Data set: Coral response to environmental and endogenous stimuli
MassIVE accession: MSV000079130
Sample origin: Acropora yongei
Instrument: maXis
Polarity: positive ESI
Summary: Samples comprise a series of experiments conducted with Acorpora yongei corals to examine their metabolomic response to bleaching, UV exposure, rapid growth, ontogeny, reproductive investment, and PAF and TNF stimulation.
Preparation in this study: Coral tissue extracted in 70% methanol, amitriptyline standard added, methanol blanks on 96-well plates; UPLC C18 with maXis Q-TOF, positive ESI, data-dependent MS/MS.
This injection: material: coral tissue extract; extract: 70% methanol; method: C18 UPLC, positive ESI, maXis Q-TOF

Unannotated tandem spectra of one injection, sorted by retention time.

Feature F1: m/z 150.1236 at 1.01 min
(91.054,5)
(94.062,5)
(104.003,5)
(105.061,6)
(107.084,7)
(117.069,10)
(118.061,8)
(120.082,25)
(121.083,8)
(122.096,8)
(132.080,6)
(134.097,43)
(134.126,6)
(134.943,7)
(135.104,100)
(136.107,25)
(148.108,7)
(150.127,12)

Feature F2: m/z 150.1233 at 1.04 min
(94.074,10)
(116.936,10)
(120.083,17)
(134.096,60)
(134.946,9)
(135.104,100)
(135.848,5)
(136.108,24)
(150.127,39)

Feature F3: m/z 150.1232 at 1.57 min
(104.011,7)
(104.052,5)
(106.065,9)
(107.084,6)
(110.911,5)
(110.974,5)
(118.926,5)
(119.073,7)
(120.080,19)
(120.098,6)
(134.070,8)
(134.097,47)
(134.119,10)
(134.941,10)
(135.103,100)
(136.108,22)
(138.091,7)
(150.127,10)

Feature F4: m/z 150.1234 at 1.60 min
(93.084,5)
(107.072,7)
(108.080,16)
(116.927,7)
(119.047,7)
(120.080,30)
(134.097,29)
(134.943,13)
(135.049,5)
(135.104,100)
(136.113,18)
(148.110,7)
(150.125,14)

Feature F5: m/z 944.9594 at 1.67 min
(169.012,100)
(185.041,48)
(305.240,76)
(360.318,87)
(620.834,78)
(711.908,83)
(749.836,63)
(816.794,52)
(873.520,81)

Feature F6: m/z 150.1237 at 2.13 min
(92.069,10)
(93.071,6)
(94.064,13)
(96.084,11)
(106.063,6)
(107.071,11)
(108.081,8)
(116.934,9)
(117.058,10)
(118.061,11)
(119.080,10)
(120.081,10)
(134.097,54)
(135.104,100)
(135.946,8)
(136.109,15)
(137.118,9)

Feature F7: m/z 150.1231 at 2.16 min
(90.978,12)
(95.072,11)
(107.072,5)
(115.053,13)
(116.931,17)
(119.069,15)
(120.081,15)
(122.096,10)
(124.078,15)
(132.158,13)
(134.098,100)
(134.943,9)
(135.104,100)
(136.107,12)
(145.813,5)

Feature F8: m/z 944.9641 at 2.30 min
(158.967,47)
(309.382,60)
(391.351,64)
(672.671,58)
(686.659,100)
(697.844,52)
(717.682,52)
(734.693,47)
(741.836,64)
(769.103,39)
(769.175,87)
(772.689,36)
(930.069,23)

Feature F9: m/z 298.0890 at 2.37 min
(94.960,15)
(101.959,15)
(105.033,17)
(119.032,16)
(136.062,100)
(137.058,25)
(164.890,13)
(175.935,18)
(184.984,16)
(185.927,19)
(190.962,17)
(212.920,13)
(220.895,18)
(221.917,14)
(237.111,15)
(276.918,11)
(278.895,13)
(282.931,15)

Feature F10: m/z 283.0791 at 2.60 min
(107.086,16)
(109.099,8)
(119.037,10)
(136.062,100)
(137.065,17)
(139.078,11)
(152.043,7)
(158.024,7)
(165.944,8)
(170.051,9)
(204.957,8)
(210.935,11)
(212.949,8)
(216.943,8)
(230.129,8)
(232.915,10)
(246.905,9)
(259.912,8)

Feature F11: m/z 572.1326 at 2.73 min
(127.053,10)
(135.029,9)
(152.056,100)
(153.059,10)
(207.074,11)
(208.072,10)
(252.108,9)
(271.910,8)
(322.866,9)
(323.159,13)
(346.032,9)
(361.210,9)
(364.026,9)
(385.338,10)
(423.431,11)
(468.246,13)
(483.794,8)
(506.900,10)

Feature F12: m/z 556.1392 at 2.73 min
(115.094,11)
(127.049,12)
(129.103,13)
(136.062,100)
(137.065,10)
(207.078,14)
(225.088,10)
(234.098,11)
(241.130,10)
(307.236,9)
(311.155,11)
(327.027,10)
(327.088,9)
(336.057,10)
(338.975,10)
(379.923,11)
(447.003,14)
(541.174,9)

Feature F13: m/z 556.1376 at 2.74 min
(99.043,8)
(107.968,7)
(113.055,7)
(127.044,7)
(128.042,6)
(136.062,100)
(136.094,6)
(137.067,12)
(207.076,11)
(208.085,7)
(234.105,7)
(320.952,7)
(323.059,7)
(325.126,7)
(327.092,7)
(327.258,7)
(374.859,7)
(400.809,7)

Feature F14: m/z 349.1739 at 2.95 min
(109.077,86)
(113.070,85)
(132.082,66)
(155.076,100)
(160.937,69)
(161.028,79)
(169.118,89)
(190.937,90)
(190.959,74)
(204.024,72)
(219.970,75)
(233.903,69)
(242.903,72)
(249.910,71)
(261.204,75)
(280.925,95)
(313.353,74)
(331.407,70)

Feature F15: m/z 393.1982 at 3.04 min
(115.087,66)
(120.081,100)
(127.038,67)
(149.028,66)
(190.940,76)
(197.063,89)
(207.140,68)
(216.039,76)
(225.133,82)
(265.091,79)
(270.081,68)
(277.922,65)
(280.902,70)
(283.128,85)
(295.052,73)
(307.107,65)
(335.864,68)
(348.880,74)

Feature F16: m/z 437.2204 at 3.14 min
(142.051,87)
(143.118,84)
(148.108,74)
(157.045,75)
(164.106,75)
(227.108,87)
(233.079,97)
(237.135,92)
(251.112,87)
(273.109,80)
(281.136,74)
(327.877,76)
(340.133,72)
(343.275,79)
(350.134,78)
(355.893,71)
(373.396,100)
(378.927,84)

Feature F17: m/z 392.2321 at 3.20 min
(116.073,75)
(120.085,86)
(172.099,100)
(257.158,47)
(278.177,51)
(279.131,49)
(298.178,74)
(298.687,45)
(300.685,50)
(305.685,47)
(307.190,70)
(314.690,46)
(315.212,45)
(326.698,49)
(327.203,87)
(334.712,47)
(335.217,71)
(370.245,46)

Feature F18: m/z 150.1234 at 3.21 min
(83.029,4)
(92.898,5)
(93.063,5)
(107.074,5)
(108.083,4)
(116.933,4)
(117.070,5)
(119.015,5)
(120.081,14)
(122.968,4)
(134.097,34)
(134.883,5)
(135.104,100)
(136.111,10)
(148.113,5)

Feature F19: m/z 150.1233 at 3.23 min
(91.977,6)
(93.076,5)
(107.072,5)
(108.079,6)
(108.902,6)
(119.070,6)
(120.081,16)
(122.093,9)
(134.096,30)
(134.935,4)
(135.056,4)
(135.105,100)
(135.138,6)
(136.110,9)
(150.126,15)

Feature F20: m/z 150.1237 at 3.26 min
(91.062,6)
(93.067,8)
(107.074,6)
(116.927,8)
(117.073,7)
(120.079,23)
(122.093,6)
(133.088,7)
(134.098,45)
(134.941,8)
(135.033,6)
(135.104,100)
(135.881,4)
(136.106,39)
(137.171,5)
(138.949,7)
(150.126,25)

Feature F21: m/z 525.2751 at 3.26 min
(104.103,76)
(107.968,70)
(114.065,86)
(153.105,70)
(207.131,79)
(239.097,70)
(248.152,100)
(249.112,68)
(283.152,74)
(340.031,91)
(350.932,78)
(395.424,83)
(400.840,68)
(418.335,70)
(432.828,82)
(441.499,71)
(447.924,68)
(483.251,74)

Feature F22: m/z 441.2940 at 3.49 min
(98.061,9)
(116.071,68)
(117.071,10)
(180.109,9)
(182.083,9)
(185.165,100)
(186.168,17)
(199.183,18)
(199.190,15)
(213.159,58)
(214.164,10)
(215.165,10)
(229.155,22)
(240.910,13)
(293.148,9)
(300.885,10)
(352.230,10)
(439.142,9)

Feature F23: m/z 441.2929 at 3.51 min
(95.045,17)
(156.054,16)
(169.082,16)
(181.841,15)
(185.164,100)
(186.171,17)
(197.136,17)
(213.159,49)
(214.153,23)
(229.077,16)
(229.157,16)
(237.083,15)
(245.924,21)
(249.002,18)
(307.958,15)
(387.403,17)
(439.140,15)
(439.183,16)

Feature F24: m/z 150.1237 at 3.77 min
(93.071,6)
(98.973,5)
(106.065,5)
(107.073,6)
(115.066,8)
(116.929,9)
(117.069,6)
(120.080,30)
(133.093,11)
(134.097,53)
(134.941,4)
(135.104,100)
(136.107,12)
(137.113,7)
(148.115,5)

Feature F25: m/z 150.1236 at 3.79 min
(94.076,6)
(104.052,5)
(107.076,5)
(108.902,4)
(118.064,4)
(120.082,13)
(121.086,4)
(122.097,4)
(132.080,5)
(134.096,57)
(135.104,100)
(136.108,16)
(136.883,4)
(150.126,29)

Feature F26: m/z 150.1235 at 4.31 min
(91.056,5)
(93.051,5)
(95.016,5)
(96.078,4)
(106.067,5)
(107.074,5)
(120.081,28)
(122.098,5)
(130.934,4)
(134.096,42)
(134.940,5)
(135.105,100)
(135.172,5)
(136.106,20)

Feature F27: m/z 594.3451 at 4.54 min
(103.938,11)
(104.109,63)
(119.089,10)
(132.102,11)
(195.102,12)
(197.103,10)
(234.949,11)
(250.125,11)
(279.124,10)
(377.901,10)
(389.986,12)
(436.351,10)
(558.340,54)
(559.344,22)
(560.352,12)
(576.354,100)
(577.363,41)
(578.356,23)

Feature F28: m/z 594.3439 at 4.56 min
(104.108,34)
(132.102,25)
(153.090,14)
(195.082,13)
(215.127,13)
(311.938,14)
(323.195,14)
(338.414,15)
(365.223,14)
(368.199,15)
(375.900,15)
(381.861,16)
(401.099,16)
(405.149,13)
(558.337,19)
(559.345,13)
(576.348,100)
(577.349,40)

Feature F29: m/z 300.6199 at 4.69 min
(123.116,23)
(128.968,25)
(128.995,22)
(135.115,36)
(142.127,23)
(147.127,26)
(185.084,27)
(196.079,22)
(208.098,23)
(212.111,24)
(230.120,52)
(239.107,23)
(243.115,23)
(244.128,45)
(246.150,28)
(253.141,100)
(255.743,23)
(262.145,26)

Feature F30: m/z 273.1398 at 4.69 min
(107.085,38)
(113.987,100)
(145.102,23)
(147.116,22)
(159.122,28)
(173.002,27)
(173.083,22)
(184.116,23)
(193.091,32)
(205.143,25)
(206.110,33)
(230.751,23)
(231.141,64)
(235.124,36)
(244.133,94)
(246.125,32)
(253.139,45)
(271.192,23)

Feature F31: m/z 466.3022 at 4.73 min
(157.104,18)
(158.083,21)
(187.152,17)
(199.148,23)
(209.132,33)
(211.149,27)
(213.167,33)
(223.151,18)
(227.145,36)
(227.178,26)
(252.162,20)
(295.238,21)
(304.196,21)
(318.208,24)
(319.242,44)
(337.253,84)
(338.258,25)
(412.286,100)

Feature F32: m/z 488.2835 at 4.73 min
(109.104,62)
(110.098,66)
(125.061,54)
(279.122,50)
(315.121,66)
(322.920,68)
(325.910,50)
(333.178,56)
(343.335,61)
(374.047,63)
(405.004,64)
(405.232,52)
(413.263,63)
(414.268,100)
(428.849,67)
(466.203,53)
(470.287,92)
(471.294,51)

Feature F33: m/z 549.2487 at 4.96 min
(128.995,100)
(135.001,81)
(173.043,73)
(179.069,94)
(183.083,90)
(203.073,91)
(253.064,73)
(263.134,73)
(269.137,81)
(276.971,77)
(298.928,81)
(324.190,80)
(351.910,73)
(367.219,99)
(376.232,97)
(384.171,94)
(412.859,74)
(511.180,76)

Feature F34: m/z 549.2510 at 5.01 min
(107.965,92)
(179.101,89)
(184.035,79)
(209.038,84)
(244.100,84)
(247.103,81)
(299.142,87)
(305.143,85)
(358.126,84)
(370.192,82)
(408.656,97)
(409.171,100)
(414.304,95)
(437.216,90)
(439.162,82)
(493.278,82)
(506.211,81)
(547.252,82)

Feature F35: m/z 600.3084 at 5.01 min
(123.079,13)
(145.108,13)
(149.134,18)
(163.147,14)
(173.023,15)
(179.083,15)
(184.074,100)
(207.078,14)
(313.075,14)
(365.113,15)
(365.201,31)
(383.006,15)
(389.852,13)
(401.267,15)
(411.845,15)
(443.086,13)
(468.897,14)
(540.360,13)

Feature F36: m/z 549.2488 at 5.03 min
(113.965,25)
(139.073,23)
(157.135,22)
(184.072,29)
(207.103,30)
(210.121,27)
(211.022,23)
(267.111,22)
(323.145,24)
(333.698,27)
(363.184,22)
(375.210,23)
(377.836,23)
(391.201,24)
(414.215,27)
(459.289,22)
(531.385,24)
(547.254,100)

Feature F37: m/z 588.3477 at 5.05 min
(184.074,100)
(192.953,10)
(229.104,10)
(251.171,9)
(256.068,10)
(295.186,9)
(381.228,9)
(383.170,11)
(389.118,10)
(405.300,14)
(417.136,10)
(419.306,10)
(420.121,9)
(431.331,9)
(435.333,8)
(475.236,10)
(528.252,8)
(588.353,10)

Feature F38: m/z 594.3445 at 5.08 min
(132.099,74)
(140.148,61)
(147.122,60)
(210.087,73)
(252.146,80)
(284.953,61)
(291.116,66)
(313.160,68)
(349.279,67)
(356.115,56)
(363.142,60)
(372.819,56)
(392.257,68)
(411.974,58)
(425.219,58)
(439.074,56)
(485.797,70)
(576.356,100)

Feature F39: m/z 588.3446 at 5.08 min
(112.988,16)
(126.035,15)
(163.073,16)
(167.072,16)
(181.080,18)
(184.073,100)
(184.110,20)
(185.084,14)
(232.030,19)
(237.108,16)
(321.055,16)
(339.217,16)
(351.186,17)
(405.305,22)
(423.305,16)
(438.811,17)
(477.833,16)
(478.134,19)

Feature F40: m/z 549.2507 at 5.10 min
(115.962,18)
(140.087,12)
(193.075,10)
(221.082,9)
(260.086,10)
(293.141,11)
(305.181,11)
(309.084,10)
(325.223,11)
(335.191,10)
(342.911,10)
(349.201,10)
(396.185,12)
(398.144,11)
(407.217,13)
(413.009,12)
(489.814,12)
(547.251,100)

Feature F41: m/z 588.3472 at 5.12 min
(104.107,49)
(109.067,16)
(167.922,17)
(184.075,100)
(185.117,17)
(221.114,18)
(231.070,18)
(253.130,17)
(279.125,16)
(307.163,16)
(308.112,23)
(335.022,17)
(360.009,18)
(405.299,18)
(431.782,18)
(440.288,17)
(487.277,20)
(514.164,18)

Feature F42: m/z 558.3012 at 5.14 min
(104.106,16)
(125.067,16)
(133.100,24)
(147.116,19)
(179.112,17)
(183.143,16)
(184.076,100)
(219.151,17)
(293.145,20)
(367.147,16)
(388.357,18)
(399.901,16)
(406.908,17)
(431.389,16)
(444.021,16)
(483.208,20)
(497.220,16)
(501.240,16)

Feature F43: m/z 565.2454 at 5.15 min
(140.044,14)
(150.018,12)
(156.041,11)
(197.111,11)
(281.100,11)
(358.118,12)
(363.142,12)
(413.182,11)
(420.451,11)
(420.827,12)
(427.152,16)
(429.179,11)
(439.156,100)
(440.159,45)
(441.175,84)
(442.172,13)
(547.257,17)
(549.266,14)

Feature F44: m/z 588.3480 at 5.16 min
(104.107,20)
(109.064,20)
(135.033,21)
(144.060,17)
(184.075,100)
(184.106,19)
(188.919,17)
(235.129,18)
(249.112,17)
(271.175,27)
(289.229,19)
(318.170,18)
(349.960,18)
(405.296,22)
(415.066,23)
(420.872,19)
(437.191,17)
(457.146,18)

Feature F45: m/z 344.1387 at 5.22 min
(109.104,25)
(131.002,24)
(147.031,24)
(149.011,29)
(156.037,100)
(157.000,21)
(170.995,22)
(173.011,21)
(191.020,21)
(201.005,22)
(217.037,33)
(228.056,91)
(229.059,22)
(237.064,32)
(263.123,82)
(264.128,30)
(293.056,36)
(311.059,26)

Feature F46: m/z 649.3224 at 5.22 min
(107.082,17)
(109.100,23)
(127.039,20)
(135.118,31)
(145.049,28)
(149.100,18)
(149.133,25)
(159.117,19)
(163.061,38)
(191.179,18)
(205.198,21)
(215.180,72)
(216.187,26)
(233.191,100)
(234.194,42)
(251.194,22)
(307.227,32)
(325.235,29)

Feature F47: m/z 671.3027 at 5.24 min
(139.073,78)
(175.110,79)
(211.089,79)
(215.183,78)
(229.156,87)
(235.129,90)
(239.951,100)
(275.142,90)
(305.178,81)
(344.145,90)
(403.107,81)
(405.236,78)
(417.136,93)
(476.877,93)
(512.544,81)
(554.299,78)
(560.778,93)
(669.532,79)

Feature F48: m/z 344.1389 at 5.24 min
(91.054,38)
(131.004,39)
(147.034,38)
(156.036,100)
(158.035,21)
(176.033,21)
(177.051,23)
(201.138,21)
(219.055,35)
(220.056,20)
(221.076,20)
(227.017,31)
(228.056,29)
(238.117,21)
(245.036,21)
(263.126,57)
(264.120,21)
(326.150,20)

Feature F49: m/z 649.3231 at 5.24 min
(99.076,19)
(121.107,18)
(125.096,18)
(135.117,32)
(147.116,23)
(149.134,26)
(163.058,23)
(163.164,18)
(205.196,23)
(215.178,100)
(216.187,26)
(233.193,36)
(234.198,17)
(307.229,25)
(325.241,17)
(363.180,17)
(411.469,18)
(488.965,20)

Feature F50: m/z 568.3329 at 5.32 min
(101.071,7)
(104.107,14)
(132.103,9)
(234.134,6)
(239.162,6)
(250.118,6)
(254.125,9)
(293.150,6)
(306.156,17)
(350.165,7)
(351.163,7)
(361.214,14)
(362.205,8)
(442.243,100)
(443.248,28)
(456.814,9)
(508.268,6)
(550.341,11)

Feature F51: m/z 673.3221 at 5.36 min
(135.116,26)
(145.051,36)
(147.116,36)
(161.134,41)
(173.134,38)
(175.148,66)
(187.111,37)
(197.136,31)
(201.128,44)
(213.168,34)
(215.181,100)
(216.184,37)
(229.196,53)
(239.180,52)
(257.189,85)
(258.195,27)
(275.199,38)
(493.288,29)

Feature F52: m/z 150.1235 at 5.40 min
(120.081,17)
(134.097,39)
(135.104,100)
(136.108,30)

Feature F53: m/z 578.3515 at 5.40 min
(104.106,72)
(105.111,23)
(132.100,54)
(178.115,35)
(197.091,31)
(204.044,23)
(227.106,26)
(233.195,23)
(251.130,27)
(263.093,23)
(409.139,24)
(414.300,22)
(435.279,23)
(466.861,24)
(515.247,25)
(560.356,100)
(561.370,44)
(576.354,35)

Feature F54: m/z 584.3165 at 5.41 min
(98.983,11)
(104.105,12)
(125.003,27)
(172.121,11)
(177.160,13)
(179.077,13)
(184.073,100)
(185.079,11)
(238.160,14)
(333.138,11)
(365.159,11)
(456.236,12)
(496.364,15)
(500.300,13)
(549.307,16)
(566.323,18)
(567.328,12)
(582.390,11)

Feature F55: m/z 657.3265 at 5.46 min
(105.070,39)
(109.028,27)
(119.085,28)
(127.039,43)
(129.055,30)
(145.048,47)
(147.113,30)
(159.117,33)
(161.134,68)
(163.062,32)
(171.103,27)
(185.130,27)
(202.076,24)
(241.196,31)
(259.212,30)
(263.186,21)
(333.240,100)
(334.244,28)

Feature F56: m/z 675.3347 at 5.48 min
(107.083,20)
(121.102,69)
(131.090,18)
(150.137,18)
(157.098,28)
(161.133,40)
(175.147,53)
(213.158,20)
(215.183,43)
(241.194,30)
(258.189,23)
(259.206,40)
(260.208,19)
(277.214,27)
(351.252,62)
(352.255,19)
(673.343,100)
(675.336,31)

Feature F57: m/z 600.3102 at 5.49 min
(104.108,24)
(184.074,100)
(186.082,17)
(224.107,15)
(265.136,13)
(299.117,13)
(305.004,17)
(354.996,13)
(417.286,15)
(418.881,15)
(474.220,33)
(475.227,17)
(487.131,20)
(493.308,13)
(504.121,14)
(505.217,13)
(523.806,14)
(540.280,14)

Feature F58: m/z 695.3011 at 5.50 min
(159.082,63)
(221.114,99)
(251.117,75)
(256.115,62)
(304.910,70)
(320.217,71)
(356.152,85)
(357.146,70)
(394.893,62)
(456.116,100)
(481.786,68)
(534.279,67)
(535.293,74)
(551.879,73)
(561.948,68)
(621.330,67)
(635.247,74)
(672.314,67)

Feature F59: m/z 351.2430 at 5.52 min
(91.053,65)
(105.070,50)
(107.086,44)
(119.085,100)
(125.098,51)
(131.086,49)
(133.100,54)
(134.107,46)
(135.115,33)
(147.116,45)
(149.137,33)
(157.103,38)
(161.132,70)
(165.128,36)
(171.118,37)
(175.145,58)
(191.144,35)
(241.196,45)

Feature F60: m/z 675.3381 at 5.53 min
(109.103,11)
(133.101,27)
(145.050,18)
(147.118,13)
(149.098,12)
(149.131,11)
(159.118,15)
(161.133,47)
(163.063,34)
(163.148,11)
(175.147,42)
(199.150,13)
(217.192,12)
(241.196,33)
(259.206,100)
(260.211,12)
(277.217,19)
(351.252,49)

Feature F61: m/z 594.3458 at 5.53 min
(104.108,8)
(132.102,35)
(132.133,7)
(176.091,10)
(291.246,7)
(293.143,8)
(295.117,8)
(306.156,17)
(331.255,10)
(335.175,10)
(346.186,25)
(386.128,8)
(387.217,8)
(427.256,10)
(428.232,10)
(468.260,100)
(469.260,35)
(486.261,9)

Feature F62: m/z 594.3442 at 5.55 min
(104.106,16)
(132.100,10)
(133.107,5)
(206.168,5)
(306.151,5)
(332.264,11)
(386.216,9)
(406.303,15)
(407.312,6)
(419.298,5)
(468.258,100)
(469.262,38)
(470.266,10)
(486.267,6)
(503.278,6)
(504.279,11)
(506.272,6)
(576.359,6)

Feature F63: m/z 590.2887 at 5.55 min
(104.107,25)
(132.103,20)
(173.022,39)
(175.148,28)
(184.074,71)
(260.052,26)
(331.261,100)
(349.276,22)
(387.288,50)
(405.300,73)
(406.301,24)
(407.311,18)
(418.294,23)
(419.311,21)
(468.261,33)
(485.262,30)
(503.279,77)
(504.285,27)

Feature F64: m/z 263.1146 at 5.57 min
(96.012,39)
(97.029,54)
(107.085,22)
(118.032,42)
(119.017,24)
(121.104,24)
(125.021,24)
(131.001,58)
(138.025,51)
(147.033,25)
(149.013,39)
(156.037,100)
(191.026,31)
(214.923,27)
(221.150,22)
(222.187,24)
(227.022,22)
(233.030,38)

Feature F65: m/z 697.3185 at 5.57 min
(136.048,66)
(191.067,56)
(191.150,50)
(265.176,69)
(305.123,61)
(344.155,63)
(370.200,72)
(429.230,50)
(448.866,66)
(477.795,50)
(514.304,56)
(535.316,75)
(537.294,51)
(541.217,51)
(569.286,100)
(571.235,58)
(635.370,52)
(695.312,78)

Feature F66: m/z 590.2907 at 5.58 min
(98.979,17)
(104.107,60)
(125.094,12)
(173.021,24)
(175.149,13)
(180.144,15)
(184.074,100)
(306.154,13)
(331.261,28)
(346.187,16)
(386.209,20)
(387.225,19)
(405.298,47)
(406.309,14)
(468.259,19)
(485.274,13)
(504.284,19)
(588.367,25)

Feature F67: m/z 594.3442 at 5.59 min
(104.107,71)
(132.102,28)
(176.091,55)
(198.018,20)
(217.155,25)
(234.133,35)
(277.157,20)
(293.149,44)
(306.157,100)
(335.230,18)
(346.190,71)
(347.190,35)
(377.231,17)
(388.232,21)
(400.232,19)
(468.254,45)
(469.267,22)
(536.500,19)

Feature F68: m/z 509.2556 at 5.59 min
(104.109,100)
(105.115,48)
(124.998,58)
(135.006,52)
(169.041,47)
(186.063,51)
(223.105,61)
(253.156,51)
(264.127,48)
(265.847,54)
(309.201,50)
(355.177,51)
(356.168,61)
(366.972,55)
(390.859,54)
(409.252,62)
(422.276,57)
(448.958,54)

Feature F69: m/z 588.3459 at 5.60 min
(98.985,21)
(104.108,77)
(123.121,22)
(133.098,23)
(167.067,20)
(173.027,20)
(184.074,100)
(185.079,23)
(186.017,19)
(213.153,26)
(221.156,21)
(263.209,19)
(289.141,21)
(290.141,22)
(331.268,39)
(414.847,19)
(503.274,32)
(511.262,20)

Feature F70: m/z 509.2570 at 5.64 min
(104.107,100)
(107.089,47)
(132.103,34)
(185.047,59)
(192.056,36)
(259.080,42)
(259.182,41)
(261.179,35)
(278.885,41)
(335.657,36)
(347.218,43)
(363.165,38)
(370.943,34)
(422.810,36)
(439.241,36)
(492.360,37)
(497.962,47)
(507.314,38)

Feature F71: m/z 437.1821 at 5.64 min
(157.103,38)
(166.042,37)
(179.072,40)
(194.907,39)
(195.010,50)
(199.994,44)
(200.087,45)
(209.076,39)
(262.187,41)
(302.362,44)
(303.115,81)
(305.074,37)
(312.868,38)
(330.937,39)
(334.826,47)
(377.306,42)
(417.275,40)
(435.270,100)

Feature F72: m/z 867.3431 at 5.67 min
(453.168,100)
(454.171,30)
(455.167,16)

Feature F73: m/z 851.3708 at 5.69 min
(437.192,100)
(437.281,5)
(438.195,31)
(439.198,13)
(533.268,5)
(534.269,4)

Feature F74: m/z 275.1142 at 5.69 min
(91.054,17)
(98.974,15)
(105.021,10)
(105.069,14)
(107.085,13)
(110.011,14)
(119.083,13)
(123.021,10)
(131.001,100)
(147.032,34)
(149.011,23)
(156.036,36)
(158.997,34)
(161.064,10)
(177.011,13)
(191.023,15)
(203.025,19)
(217.042,10)
